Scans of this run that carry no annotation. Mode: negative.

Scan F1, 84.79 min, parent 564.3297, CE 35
{504.4102, 97}
{505.5168, 265}
{506.3925, 999}

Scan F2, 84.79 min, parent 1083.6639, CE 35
{487.0211, 167}
{504.5610, 150}
{557.1345, 881}
{590.6591, 385}
{677.2704, 999}
{715.2617, 116}
{775.5977, 436}
{786.1542, 286}
{817.1216, 235}
{956.1115, 211}

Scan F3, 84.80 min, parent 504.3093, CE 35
{224.1239, 24}
{279.2817, 999}

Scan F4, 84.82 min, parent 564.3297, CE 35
{504.3339, 999}

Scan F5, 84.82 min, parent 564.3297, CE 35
{504.6135, 381}
{505.4113, 999}

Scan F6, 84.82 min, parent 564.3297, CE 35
{504.3050, 97}
{505.5521, 227}
{506.3719, 999}

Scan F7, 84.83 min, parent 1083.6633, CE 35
{564.2344, 662}
{652.5172, 728}
{755.4413, 899}
{761.1786, 492}
{825.8090, 950}
{945.5153, 428}
{947.2703, 837}
{963.1732, 957}
{1047.8162, 830}
{1067.8522, 999}

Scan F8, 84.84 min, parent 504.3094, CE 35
{224.0396, 26}
{279.2584, 999}

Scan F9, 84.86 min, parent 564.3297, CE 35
{504.3522, 999}

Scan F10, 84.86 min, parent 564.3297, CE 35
{504.4800, 244}
{505.4046, 999}

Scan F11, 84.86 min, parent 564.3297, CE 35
{504.4783, 84}
{505.4559, 162}
{506.3570, 999}

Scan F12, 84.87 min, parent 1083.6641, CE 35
{308.0782, 169}
{325.2731, 999}
{504.1315, 245}
{537.6757, 310}
{751.8281, 247}
{803.2676, 168}
{917.5115, 267}
{964.6678, 847}
{1023.7263, 614}
{1055.3850, 926}

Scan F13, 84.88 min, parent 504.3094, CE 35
{242.2018, 22}
{279.2402, 999}

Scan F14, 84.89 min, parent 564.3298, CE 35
{504.3672, 999}

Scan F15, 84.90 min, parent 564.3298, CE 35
{504.5529, 270}
{505.3881, 999}

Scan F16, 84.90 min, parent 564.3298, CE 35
{504.4128, 99}
{505.5234, 245}
{506.3851, 999}

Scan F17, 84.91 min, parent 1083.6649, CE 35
{563.2659, 799}
{752.5217, 245}
{802.0486, 580}
{863.7051, 231}
{905.3960, 500}
{945.3446, 629}
{961.4214, 930}
{963.5735, 241}
{994.4795, 268}
{1065.3337, 999}

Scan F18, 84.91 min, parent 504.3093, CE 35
{224.0819, 27}
{279.2504, 999}

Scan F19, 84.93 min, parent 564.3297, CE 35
{504.3768, 999}

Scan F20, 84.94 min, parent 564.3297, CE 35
{504.4208, 210}
{505.3954, 999}

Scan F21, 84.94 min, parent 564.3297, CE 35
{504.4219, 100}
{505.5467, 203}
{506.3796, 999}

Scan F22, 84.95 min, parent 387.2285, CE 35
{299.2088, 20}
{327.1559, 23}
{341.2336, 999}
{351.1483, 43}
{359.2375, 25}
{368.8457, 69}
{370.3206, 22}
{371.4040, 256}

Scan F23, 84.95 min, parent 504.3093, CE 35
{224.0386, 26}
{279.2455, 999}

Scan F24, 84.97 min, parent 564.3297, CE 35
{504.3771, 999}

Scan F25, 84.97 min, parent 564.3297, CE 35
{504.3964, 229}
{505.3901, 999}

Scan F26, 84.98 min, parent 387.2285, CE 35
{341.2579, 999}
{342.8043, 27}
{351.2209, 24}
{352.9592, 22}
{358.9302, 39}
{368.2090, 37}
{369.2177, 150}
{370.6903, 30}
{371.3882, 250}
{372.4431, 33}

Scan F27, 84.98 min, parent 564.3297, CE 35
{504.3996, 72}
{505.5401, 254}
{506.3728, 999}

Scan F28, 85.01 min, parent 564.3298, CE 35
{504.3820, 999}

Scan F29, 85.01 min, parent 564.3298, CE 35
{504.4045, 540}
{505.3633, 999}

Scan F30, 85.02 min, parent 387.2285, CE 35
{341.2632, 999}
{342.2793, 26}
{345.3360, 37}
{357.1268, 23}
{368.3542, 40}
{369.2738, 62}
{371.3637, 142}
{372.1579, 20}

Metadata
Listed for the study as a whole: Petroselinum crispum, blank sample
Mass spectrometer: LTQ-FT (Thermo Fisher Scientific)
Run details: organism: Petroselinum crispum; cultivar: Paramount; treatment: cultivation shelf grown; tissue: root
Project: LC-MS analysis of parsley
Accession: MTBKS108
